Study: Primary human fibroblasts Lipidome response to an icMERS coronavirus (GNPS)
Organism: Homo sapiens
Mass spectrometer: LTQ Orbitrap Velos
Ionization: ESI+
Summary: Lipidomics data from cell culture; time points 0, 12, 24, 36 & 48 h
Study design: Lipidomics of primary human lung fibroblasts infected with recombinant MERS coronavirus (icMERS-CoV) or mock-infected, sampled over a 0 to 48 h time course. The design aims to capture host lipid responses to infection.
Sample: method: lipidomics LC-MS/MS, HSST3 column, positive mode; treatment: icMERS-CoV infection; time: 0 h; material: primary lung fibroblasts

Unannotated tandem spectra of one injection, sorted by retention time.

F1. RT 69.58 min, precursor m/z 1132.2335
large: 580.637, 552.606
medium: 296.330, 324.362, 562.628, 534.596
small: 268.299, 352.392, 300.325

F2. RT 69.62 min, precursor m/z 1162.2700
large: 581.640, 582.643, 580.637
small: 563.630, 296.329, 324.362, 325.363, 297.334

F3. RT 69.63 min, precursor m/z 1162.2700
large: 581.769, 580.857, 582.694
small: 583.571

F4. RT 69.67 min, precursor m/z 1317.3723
large: 1300.315, 1273.306, 713.703, 1258.394
medium: 1216.392, 709.854, 1257.341, 1301.428, 1246.318, 1073.990, 717.661, 546.525, 716.052, 1260.583, 1196.727, 704.617, 1103.996, 967.988

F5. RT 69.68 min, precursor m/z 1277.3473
large: 429.178, 355.083, 430.267, 503.166, 341.055, 504.175, 281.022, 431.093, 356.180, 357.167
medium: 1260.255, 505.281, 641.708, 342.031, 282.042, 325.131, 416.047, 283.158

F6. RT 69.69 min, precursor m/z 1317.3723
large: 1299.402, 559.601, 1274.163
medium: 1300.673, 711.849, 682.665, 690.583, 1256.848, 1264.082, 1258.965, 626.591, 736.635, 1072.210, 695.856, 954.789, 706.662, 783.935, 1201.312

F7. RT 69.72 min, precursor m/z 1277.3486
large: 355.127, 429.231, 503.216, 341.127, 281.147, 430.204, 1244.227, 1259.606, 356.149, 504.218
medium: 325.065, 1260.456, 282.123, 327.021, 576.995, 267.118, 326.079, 1233.431

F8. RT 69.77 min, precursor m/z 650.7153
large: 633.750
medium: 632.909, 323.328, 295.259, 356.425, 300.314, 310.342, 370.453
small: 632.087, 153.088, 328.349, 139.044, 590.572, 197.168, 181.044, 167.035, 141.123, 183.132

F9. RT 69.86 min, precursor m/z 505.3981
large: 487.473
medium: 488.479, 497.061, 253.121, 469.466, 417.229, 283.184, 447.400, 281.262, 445.530, 461.429, 429.437, 381.387, 449.543, 403.469
small: 470.439, 431.467, 444.755

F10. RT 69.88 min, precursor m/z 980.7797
large: 367.309, 963.956, 963.074, 649.593, 647.642
medium: 962.068, 503.558, 733.655, 597.552, 648.593, 723.636, 650.681, 673.672, 724.781, 675.658, 691.428, 697.597, 676.687

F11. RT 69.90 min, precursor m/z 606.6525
large: 588.782
medium: 589.736, 294.336, 533.682, 534.754, 356.421, 350.435, 298.362
small: 296.336

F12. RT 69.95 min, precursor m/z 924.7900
large: 907.876, 577.623, 625.600
medium: 651.637, 575.605, 578.612, 603.634, 579.613, 601.629, 653.630, 907.254, 889.869, 627.624
small: 313.270, 908.679, 623.596, 631.625, 549.635

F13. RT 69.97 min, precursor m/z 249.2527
large: 132.138, 118.122
small: 207.859

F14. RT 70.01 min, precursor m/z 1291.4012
large: 1274.254, 281.211, 1275.383, 295.174, 369.204, 282.159, 1233.272, 370.184
medium: 443.108, 371.157, 1192.518, 1188.872, 1204.295, 557.533, 643.888, 1234.388, 1062.030, 1260.310

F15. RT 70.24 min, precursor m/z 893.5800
large: 875.954, 340.052, 519.023, 876.630, 875.017
medium: 502.558, 291.363, 858.935, 319.382, 361.392, 808.863, 375.463, 536.823, 836.885, 637.680, 833.838, 520.695, 459.689

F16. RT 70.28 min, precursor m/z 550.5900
large: 282.315, 296.330
medium: 532.581, 520.580, 95.085, 298.310, 109.101, 97.101, 300.325, 123.117

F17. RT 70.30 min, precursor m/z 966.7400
large: 645.580, 644.593
medium: 643.581, 259.242, 260.223, 648.680, 649.616
small: 949.116, 881.836, 647.679, 646.575, 261.234, 948.055, 950.066, 358.293, 357.243

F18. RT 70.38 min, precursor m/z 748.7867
large: 184.073
medium: 674.749, 123.116
small: 97.101, 109.100, 730.801, 111.116, 690.773, 185.076, 95.085, 124.999, 385.278, 658.319, 129.087, 558.346, 437.954, 543.614, 203.133

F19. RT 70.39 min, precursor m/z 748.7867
large: 713.852, 731.830
medium: 730.818, 695.914, 674.921, 712.847
small: 690.907, 184.109, 364.332, 607.392, 714.761, 688.336, 591.786, 716.906, 689.951, 655.926, 692.666

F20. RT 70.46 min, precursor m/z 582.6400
large: 582.646, 563.881
small: 564.833

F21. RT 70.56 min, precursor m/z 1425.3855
large: 355.129, 429.140, 503.303, 430.143, 341.123
medium: 325.080, 356.208, 504.227, 342.127, 327.042, 415.198, 326.083, 416.217, 577.232, 1185.342, 1407.589, 741.973, 725.208

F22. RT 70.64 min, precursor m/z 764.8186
large: 747.846, 746.825, 729.898
medium: 711.934, 201.073, 623.651, 689.929
small: 570.660, 688.791, 704.714, 378.388, 748.747, 735.022, 705.569, 690.903, 706.821, 728.875, 718.812

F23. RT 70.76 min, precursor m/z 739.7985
large: 608.668, 609.673
medium: 132.138
small: 296.330, 352.393, 590.659, 133.141

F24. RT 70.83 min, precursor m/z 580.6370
large: 562.805, 563.780
medium: 324.443, 296.413, 352.477

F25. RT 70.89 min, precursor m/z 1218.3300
large: 609.672, 610.675, 608.668
small: 296.330, 352.393, 591.660, 353.396, 297.333, 592.663

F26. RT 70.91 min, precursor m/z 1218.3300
large: 609.805, 608.913, 610.733
small: 611.568

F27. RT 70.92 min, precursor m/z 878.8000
large: 579.602, 578.641, 605.625, 604.642, 577.644, 861.876
medium: 607.653, 603.654, 606.610, 576.624, 580.623, 550.597, 581.622
small: 551.581, 549.611, 633.659, 860.824, 575.642

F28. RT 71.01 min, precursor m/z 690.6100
large: 672.873, 673.782, 370.421, 371.444
medium: 340.408, 312.361, 671.943, 369.419, 648.863, 632.815, 630.643, 655.753, 654.267, 631.741, 616.771, 435.429, 368.441
small: 519.719

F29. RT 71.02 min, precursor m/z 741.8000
large: 610.675, 609.672
medium: 132.138, 133.141
small: 608.669, 741.794, 592.664

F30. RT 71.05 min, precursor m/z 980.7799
large: 963.967, 963.055, 367.301
medium: 660.755, 661.738, 659.657, 610.763, 679.687, 962.043, 503.417, 606.606, 733.709, 681.652, 946.014, 609.714, 607.671, 605.588, 680.725

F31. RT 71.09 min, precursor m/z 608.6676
large: 590.810
medium: 352.473, 591.793, 296.394

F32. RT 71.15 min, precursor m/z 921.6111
large: 547.581, 529.620
medium: 865.868, 864.929, 903.983, 608.778, 904.864, 903.126, 339.992, 639.703
small: 809.771, 863.954, 862.783, 625.652, 611.651, 305.338, 403.480, 861.809

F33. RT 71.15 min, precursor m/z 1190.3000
large: 609.672, 581.640, 580.637, 610.675, 608.668, 582.644
small: 296.330, 352.390, 297.333, 591.658, 563.630, 353.395, 324.364, 592.660, 590.663

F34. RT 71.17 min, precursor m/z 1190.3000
large: 609.779, 581.762, 610.772, 608.812, 580.762, 582.750
small: 611.546, 563.827

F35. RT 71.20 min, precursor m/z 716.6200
large: 370.357, 371.349, 699.692, 369.366
medium: 698.828, 697.906
small: 575.612, 658.634, 609.424, 503.343, 672.718, 681.677, 686.816, 688.978, 448.489, 656.745, 639.465, 560.616

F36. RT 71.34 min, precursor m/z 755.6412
large: 610.761, 609.763
medium: 737.841, 608.773
small: 697.788, 738.922, 611.698, 624.801, 695.525, 736.958, 698.812, 657.703, 670.698, 614.604, 482.526, 696.558, 671.789, 643.534

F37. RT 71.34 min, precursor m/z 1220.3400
large: 610.675, 609.672, 611.678
medium: 608.669, 612.681
small: 353.397, 297.334, 592.664, 354.399, 296.330, 591.660, 593.666, 352.394

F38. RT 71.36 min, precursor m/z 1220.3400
large: 610.806, 609.816, 611.795
medium: 612.778, 608.822
small: 592.819, 1202.355, 613.777

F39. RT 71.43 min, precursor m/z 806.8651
large: 789.915, 788.879
medium: 771.972, 747.684, 746.820, 730.880, 753.961, 535.698, 771.314, 776.832, 438.377, 507.609
small: 764.637, 748.775, 443.166, 763.404, 750.917, 708.899

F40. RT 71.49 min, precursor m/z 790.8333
large: 755.902, 773.894, 772.830
medium: 605.655, 737.900, 754.974, 538.705, 716.947, 730.773
small: 732.876

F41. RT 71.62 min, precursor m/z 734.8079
large: 717.715
medium: 716.071
small: 367.321, 718.460, 183.123, 356.419, 184.079, 195.196, 155.127, 211.210, 167.102, 197.107, 169.176, 699.857, 181.225

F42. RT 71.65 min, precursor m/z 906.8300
large: 607.668, 606.687, 605.697, 604.701
medium: 889.979, 633.691, 579.650, 578.654, 577.649, 632.687, 603.704, 661.738, 635.698, 889.311, 634.695, 551.622, 608.680, 660.753

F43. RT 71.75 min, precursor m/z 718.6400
large: 370.382, 371.417, 369.433, 340.398, 701.739
medium: 700.852, 577.659, 351.281, 699.961
small: 644.816, 658.789, 372.241, 658.069, 660.569, 259.263, 683.946, 368.752, 683.108

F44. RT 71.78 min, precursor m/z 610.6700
large: 591.932
medium: 592.949

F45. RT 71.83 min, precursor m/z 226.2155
large: 167.169, 86.118, 166.160
medium: 150.119, 208.161, 141.149, 123.157, 168.187, 180.129, 155.159
small: 126.952, 150.833, 169.220, 198.158, 153.087, 99.061, 152.158, 191.214

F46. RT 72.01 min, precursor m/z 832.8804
large: 797.948, 815.986
medium: 814.928, 355.068, 758.951, 779.982, 797.107
small: 356.176, 772.785, 774.954, 281.088, 773.728, 799.039, 564.762, 566.783, 267.090, 282.142, 548.692

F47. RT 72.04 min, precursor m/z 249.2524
large: 132.138, 118.122

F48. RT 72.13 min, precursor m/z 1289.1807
large: 543.401, 1272.468, 1273.491, 726.645, 1090.393, 1230.646, 725.625, 1228.609, 907.952, 1091.035, 908.845, 1134.273
medium: 488.377, 638.572, 1281.577, 1051.621, 654.798, 1232.732

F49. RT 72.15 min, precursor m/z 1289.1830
large: 907.876, 1272.191, 1090.119, 1271.424, 487.216, 725.535, 652.660, 680.692
medium: 1279.756, 638.723, 637.096, 645.742, 1231.036, 431.168, 870.723, 906.615, 1107.167, 543.303

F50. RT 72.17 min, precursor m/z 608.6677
large: 590.803, 591.798
medium: 352.489, 296.390

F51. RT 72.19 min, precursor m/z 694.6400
large: 357.390, 356.387, 282.316
medium: 106.882, 339.382, 338.373, 327.231, 597.564, 260.793, 260.885, 310.826, 139.056, 215.109, 184.005, 99.009, 550.369, 662.452, 397.011

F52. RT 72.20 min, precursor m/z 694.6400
large: 370.454, 677.758, 676.597, 371.376, 369.381
medium: 356.428, 327.245, 634.579, 325.342, 638.839, 636.652
small: 637.839, 579.769, 635.657, 633.679, 651.619, 618.424, 505.430

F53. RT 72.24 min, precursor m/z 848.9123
large: 831.955, 830.924, 813.996
medium: 549.448, 577.663, 575.621, 795.963, 551.664, 789.611, 813.055, 788.688, 832.746, 512.447
small: 201.221, 564.681, 798.265, 802.819, 773.048

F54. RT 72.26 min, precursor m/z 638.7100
large: 619.972
medium: 620.948

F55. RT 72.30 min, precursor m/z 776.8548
large: 759.869
medium: 758.826
small: 392.254, 520.632, 370.399, 169.130, 591.588, 197.145, 716.697, 167.108, 211.156, 720.793, 279.315, 155.162, 741.897, 184.011, 717.646

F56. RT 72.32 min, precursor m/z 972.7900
large: 651.582, 650.620, 647.574, 649.608
medium: 648.630, 955.156, 259.216, 956.090
small: 954.255, 260.200, 652.509, 645.699, 913.012, 361.307, 687.723, 673.836, 617.610, 938.218

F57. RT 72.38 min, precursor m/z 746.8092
large: 729.849, 728.805
medium: 605.650, 547.489, 711.919, 710.893, 184.158, 340.412, 686.916, 476.494, 686.241
small: 672.831, 379.370, 478.585, 688.858, 716.933, 704.706, 573.469

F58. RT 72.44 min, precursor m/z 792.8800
large: 792.878
medium: 535.599, 536.603, 774.868, 534.597
small: 773.863, 297.334, 296.330, 539.593, 563.630, 564.634, 540.597, 521.583, 507.568, 522.587, 479.536, 508.571, 298.337

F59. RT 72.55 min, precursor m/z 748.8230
large: 381.331, 731.924, 730.822
medium: 272.323, 356.390
small: 688.693, 364.390, 607.682, 184.126, 713.967, 552.726, 338.398, 714.833, 690.770, 672.590, 705.899, 713.013, 702.975

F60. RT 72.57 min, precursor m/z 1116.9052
large: 1099.048, 1057.193, 864.761
medium: 1100.067, 863.653, 1071.321, 1085.137, 1107.539, 658.759, 1039.151, 1058.435, 776.873, 893.556, 837.131, 577.546, 991.158, 311.168, 367.336

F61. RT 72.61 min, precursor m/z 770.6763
large: 639.840, 369.369, 638.836
medium: 753.759, 637.839, 752.934, 752.130, 629.721
small: 712.563, 518.729, 735.838, 502.665, 476.581, 558.794, 497.422, 560.725, 350.431, 574.791

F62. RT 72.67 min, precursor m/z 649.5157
large: 363.312, 391.335
medium: 259.246, 177.139, 269.212, 405.356, 261.238, 403.357, 361.317, 189.187, 205.134, 631.678, 363.937
small: 343.354, 191.148, 362.390, 390.360, 179.125

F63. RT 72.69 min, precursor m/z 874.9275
large: 839.961, 857.985
medium: 856.964, 822.065, 801.049
small: 575.662, 601.683, 840.829, 577.745, 814.527, 817.099, 782.054, 815.286, 603.487, 550.684, 633.713, 538.631, 519.312

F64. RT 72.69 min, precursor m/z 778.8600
large: 356.390, 184.073, 97.101, 111.117, 296.135, 283.299, 109.101, 106.873, 352.356, 191.190, 632.564, 211.820, 124.033, 446.802, 143.167

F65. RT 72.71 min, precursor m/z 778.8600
large: 761.829
medium: 743.695, 760.695
small: 392.441, 762.699, 720.645, 637.721, 387.349, 718.706, 702.844, 717.974, 654.861, 731.658, 507.660, 184.162, 211.052, 604.600, 744.585

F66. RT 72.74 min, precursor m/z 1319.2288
large: 1301.686, 1300.889, 1259.421, 1267.719, 1302.510, 1219.539, 612.928
medium: 825.034, 714.584, 632.908, 1208.243, 1042.881, 1229.245, 1203.576, 1258.330, 1247.601, 729.936, 1207.494

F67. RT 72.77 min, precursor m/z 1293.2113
large: 1043.012, 1041.928, 1276.662, 1039.987, 1083.151, 1234.416
medium: 790.673, 1082.173, 1096.113, 1059.357, 789.803, 1277.569, 1041.103, 1060.090, 1206.297, 1110.930, 1098.018, 1099.176

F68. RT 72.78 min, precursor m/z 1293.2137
large: 1275.379, 1041.854, 1233.244, 1039.914
medium: 666.671, 1082.010, 1110.100, 1237.755, 1042.537, 1040.899, 1234.454, 1257.361, 1098.036, 1264.125, 1084.220, 1065.022, 1124.296, 1258.482

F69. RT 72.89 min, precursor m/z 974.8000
large: 653.617, 651.610, 652.601, 649.617, 650.621
medium: 647.586, 619.722, 958.058, 675.724, 687.689, 957.108, 259.194
small: 673.663, 701.802, 715.798, 654.350, 260.193, 956.164

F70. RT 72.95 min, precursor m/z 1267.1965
large: 1249.373
medium: 1207.733, 1250.420, 1244.730, 1231.259, 1209.428, 1167.688, 1023.445, 1236.432, 572.700, 818.694, 1223.120, 947.696, 921.024, 760.899, 968.972, 854.967, 1196.454

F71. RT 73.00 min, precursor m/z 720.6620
large: 184.073
medium: 95.085, 394.398, 164.192, 512.346, 138.993, 241.776, 567.849, 400.801, 107.923, 574.470, 514.156, 268.992, 220.052, 197.982

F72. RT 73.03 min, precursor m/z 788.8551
large: 184.073, 788.864
small: 284.293, 109.101, 123.116, 97.101, 95.085, 124.999, 111.117, 185.076, 151.147, 137.132, 770.818, 165.163, 186.077

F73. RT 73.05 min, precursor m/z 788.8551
large: 771.910, 770.937, 184.060
medium: 754.061, 770.260, 753.037, 284.321, 758.899, 728.954, 603.723, 772.679, 730.034
small: 520.770, 730.909, 757.924, 518.736, 779.657, 727.778

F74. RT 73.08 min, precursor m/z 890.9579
large: 874.064, 873.138
medium: 856.028, 838.126, 201.098
small: 639.194, 874.812, 830.744, 831.657, 835.024, 591.716, 538.803, 622.681, 607.789, 623.928, 854.978, 812.133, 813.294
